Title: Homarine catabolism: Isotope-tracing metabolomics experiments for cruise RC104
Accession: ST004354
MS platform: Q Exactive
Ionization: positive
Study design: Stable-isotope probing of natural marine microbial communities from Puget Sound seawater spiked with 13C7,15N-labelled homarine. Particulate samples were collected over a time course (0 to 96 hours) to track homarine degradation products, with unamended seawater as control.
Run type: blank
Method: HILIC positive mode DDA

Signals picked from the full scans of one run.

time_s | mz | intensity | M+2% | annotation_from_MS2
101 | 223.1174 | 1.1e5 | - | C9H19O6+
101 | 229.1069 | 8.5e4 | - |
101 | 370.2068 | 6.3e4 | - |
101 | 290.1595 | 4.3e4 | - |
101 | 380.2276 | 4.3e4 | - |
101 | 314.2169 | 3.7e4 | - |
103 | 173.0808 | 8.2e4 | - |
103 | 292.1751 | 4.5e4 | - |
104 | 338.1805 | 2.2e5 | - |
104 | 270.1908 | 4.9e4 | - | C11H24O6 [M+NH4]+
106 | 99.0920 | 3.3e5 | - |
106 | 209.1382 | 4.8e4 | - |
106 | 328.1962 | 4.5e4 | - | C13H30NO8+
106 | 422.2381 | 4.3e4 | - |
107 | 394.2068 | 5.0e4 | - |
109 | 135.1015 | 1.1e5 | - |
109 | 193.1434 | 6.5e4 | - |
109 | 210.1699 | 4.4e4 | - |
110 | 284.1701 | 3.1e5 | - | C11H26NO7+
110 | 267.1436 | 1.7e5 | - |
110 | 156.1382 | 1.7e5 | - |
110 | 354.1755 | 4.1e4 | - | C14H28NO9+
110 | 388.2537 | 3.8e4 | - |
112 | 117.0548 | 5.7e4 | - |
113 | 344.2275 | 1.4e5 | - | C14H30O8 [M+NH4]+
116 | 300.2014 | 1.9e5 | - | C12H26O7 [M+NH4]+
116 | 283.1748 | 6.0e4 | - |
116 | 244.1905 | 5.6e4 | - | C13H26NO3+
116 | 296.1701 | 5.3e4 | - |
118 | 226.1800 | 4.9e4 | - |
118 | 218.2113 | 3.9e4 | - |
119 | 172.1331 | 5.5e4 | - |
121 | 167.1066 | 5.4e4 | - | C10H15O2+
123 | 239.1487 | 2.7e5 | - |
123 | 256.1752 | 1.9e5 | - |
124 | 100.0761 | 6.8e5 | - |
125 | 117.1024 | 4.3e4 | - |
125 | 152.1280 | 3.9e4 | - |
127 | 302.1959 | 6.9e4 | - |
127 | 422.2017 | 4.5e4 | - |
127 | 173.1284 | 4.5e4 | - |
127 | 394.1704 | 4.3e4 | - |
128 | 114.0915 | 3.7e6 | - | C6H12NO+
130 | 195.1226 | 9.0e6 | 1 |
130 | 212.1491 | 2.1e6 | 1 |
130 | 133.0859 | 2.6e5 | - |
130 | 240.1803 | 2.6e5 | - |
130 | 177.1120 | 1.7e5 | - |
130 | 89.0602 | 1.5e5 | - |
131 | 130.0863 | 1.5e5 | - |
135 | 352.1962 | 1.3e5 | - |
135 | 300.1650 | 8.2e4 | - | C11H26NO8+
135 | 289.1278 | 7.2e4 | - |
135 | 340.2592 | 4.6e4 | - |
135 | 324.1649 | 4.6e4 | - |
137 | 115.0949 | 2.4e5 | - |
137 | 356.1911 | 8.2e4 | - | C14H30NO9+
137 | 307.1173 | 6.8e4 | - | C16H19O6+
141 | 292.1751 | 1.3e5 | - |
141 | 275.1122 | 5.5e4 | - |
141 | 199.0399 | 5.4e4 | - |
141 | 310.1493 | 5.0e4 | - |
141 | 138.0913 | 3.7e4 | - |
143 | 202.1800 | 1.2e6 | - | 4-Hydroxy-1-(2-hydroxyethyl)-2,2,6,6-tetramethylpiperidine, C11H23NO2 [M+H]+
143 | 370.1704 | 3.7e5 | - | C14H28NO10+
143 | 227.1752 | 2.4e5 | - | C12H23N2O2+
143 | 137.0709 | 1.3e5 | - |
143 | 98.0968 | 1.1e5 | - |
143 | 382.1704 | 7.5e4 | - |
143 | 155.1065 | 7.0e4 | - |
143 | 229.1069 | 6.9e4 | - |
143 | 398.2017 | 6.4e4 | - |
143 | 335.1332 | 5.3e4 | - |
143 | 264.1439 | 4.4e4 | - |
144 | 217.1069 | 3.1e6 | - |
144 | 280.1752 | 2.5e6 | - |
144 | 252.1440 | 1.7e6 | - | C10H22NO6+
144 | 173.0808 | 1.3e6 | - |
144 | 235.1174 | 1.1e6 | - |
144 | 151.0964 | 9.5e5 | - |
144 | 168.1230 | 7.4e5 | - |
144 | 239.1388 | 5.7e5 | - | C12H19N2O3+
144 | 257.0993 | 3.1e5 | - |
144 | 284.1965 | 2.9e5 | - |
144 | 312.1650 | 2.7e5 | - |
144 | 155.0702 | 2.4e5 | - |
144 | 284.1338 | 2.1e5 | - |
144 | 298.1494 | 1.8e5 | - |
144 | 111.0443 | 1.5e5 | - |
144 | 267.1072 | 8.5e4 | - |
144 | 110.0603 | 7.9e4 | - |
144 | 199.0964 | 6.0e4 | - |
144 | 287.2326 | 5.1e4 | - |
144 | 196.1542 | 4.9e4 | - |
144 | 281.1228 | 4.8e4 | - |
144 | 132.1019 | 4.6e4 | - |
144 | 125.0710 | 4.5e4 | - |
144 | 485.3331 | 4.5e4 | - |
144 | 314.1806 | 4.3e4 | - |
144 | 308.2064 | 4.2e4 | - |
144 | 358.2068 | 4.2e4 | - |
144 | 342.1755 | 4.1e4 | - |
145 | 284.1701 | 1.3e6 | - | C11H26NO7+
145 | 267.1436 | 4.8e5 | - | C11H23O7+
145 | 249.1331 | 1.8e5 | - | C11H21O6+
145 | 99.0444 | 1.1e5 | - |
145 | 174.1124 | 1.1e5 | - | C8H16NO3+
145 | 206.1386 | 7.9e4 | - | C9H20NO4+
145 | 312.2013 | 6.5e4 | - |
145 | 372.2490 | 3.9e4 | - |
148 | 111.0555 | 2.0e5 | - |
150 | 124.0412 | 4.4e4 | - |
155 | 128.9535 | 1.8e5 | - |
160 | 144.9274 | 4.5e4 | - |
160 | 292.1387 | 4.5e4 | - |
167 | 96.0448 | 3.3e5 | - |
182 | 97.0400 | 1.4e5 | - |
195 | 217.1068 | 6.9e4 | - | C10H17O5+
201 | 217.1069 | 6.4e4 | - | C10H17O5+
204 | 87.0558 | 5.5e4 | - |
224 | 150.1124 | 4.2e5 | - |
232 | 121.0397 | 4.0e5 | - |
234 | 139.0501 | 3.3e5 | - | C6H7N2O2+
234 | 116.0708 | 2.8e5 | - |
234 | 93.0452 | 5.3e4 | - |
269 | 144.1382 | 4.6e4 | - |
275 | 141.0882 | 3.6e4 | - |
277 | 209.1029 | 6.9e4 | - | C9H13N4O2+
281 | 254.1609 | 5.3e4 | - |
283 | 115.0868 | 1.1e5 | - |
283 | 99.0557 | 3.8e4 | - |
287 | 212.1432 | 4.0e4 | - |
300 | 141.1133 | 1.3e5 | - |
306 | 188.9575 | 9.4e4 | - |
310 | 136.0617 | 1.4e5 | - |
313 | 190.9572 | 8.6e4 | - |
324 | 107.9671 | 1.3e5 | - |
327 | 95.0608 | 7.6e4 | - |
334 | 114.0664 | 6.9e4 | - |
367 | 146.0754 | 7.1e5 | - |
367 | 138.0549 | 4.8e5 | - |
367 | 145.0721 | 2.0e5 | - |
367 | 145.0784 | 1.0e5 | - |
369 | 144.0687 | 4.1e4 | - |
379 | 90.0918 | 3.0e5 | - |
383 | 61.0404 | 3.1e5 | - |
383 | 121.0722 | 4.5e4 | - |
392 | 166.0862 | 6.3e4 | - |
394 | 120.0809 | 4.3e4 | - |
396 | 174.1364 | 6.8e4 | - |
404 | 118.1228 | 2.5e5 | - |
411 | 130.1590 | 3.2e5 | - |
414 | 128.9535 | 1.7e5 | - |
423 | 137.0457 | 5.4e4 | - |
425 | 157.0832 | 6.9e4 | - |
426 | 139.0726 | 1.0e5 | - |
428 | 144.9274 | 4.2e4 | - |
430 | 128.0696 | 4.9e4 | - |
435 | 144.1018 | 5.0e4 | - |
439 | 128.0697 | 1.2e5 | - |
440 | 127.0727 | 5.8e6 | - |
443 | 76.0763 | 4.0e4 | - |
444 | 285.1442 | 4.2e4 | - |
450 | 132.1019 | 9.6e4 | - |
450 | 186.9439 | 6.0e4 | - |
464 | 120.9724 | 6.3e4 | - |
466 | 82.0143 | 4.5e4 | - |
473 | 118.0864 | 2.5e6 | - |
475 | 151.0352 | 3.9e4 | - |
478 | 155.0538 | 3.1e5 | - |
479 | 133.0720 | 7.1e5 | - |
479 | 178.1297 | 1.3e5 | - |
479 | 61.0404 | 9.4e4 | - |
496 | 160.1080 | 3.6e4 | - |
497 | 82.0143 | 7.7e4 | - |
506 | 138.0549 | 3.3e5 | - |
509 | 122.0064 | 1.4e5 | - |
511 | 190.1073 | 1.9e5 | - | C8H16NO4+
511 | 197.0083 | 7.0e4 | 17 |
511 | 257.1527 | 4.8e4 | - |
511 | 199.0413 | 4.3e4 | - |
513 | 183.0284 | 6.3e4 | - |
514 | 189.1596 | 6.6e4 | - |
515 | 237.9871 | 4.3e4 | - |
520 | 143.0814 | 3.9e5 | - |
521 | 139.0501 | 2.0e5 | - |
522 | 82.0143 | 1.0e5 | - |
524 | 178.1073 | 4.4e4 | - |
528 | 158.1539 | 2.8e5 | - |
528 | 162.1123 | 4.7e4 | - |
531 | 225.9823 | 2.6e5 | - |
532 | 152.0566 | 8.6e4 | - |
532 | 283.9063 | 5.7e4 | 55 |
538 | 121.0319 | 9.8e4 | - |
539 | 227.9802 | 2.7e5 | - |
542 | 186.9537 | 5.8e4 | - |
544 | 129.1023 | 1.1e5 | - |
549 | 82.0143 | 1.2e5 | - |
549 | 184.9558 | 5.4e4 | - |
552 | 173.0470 | 9.1e4 | - |
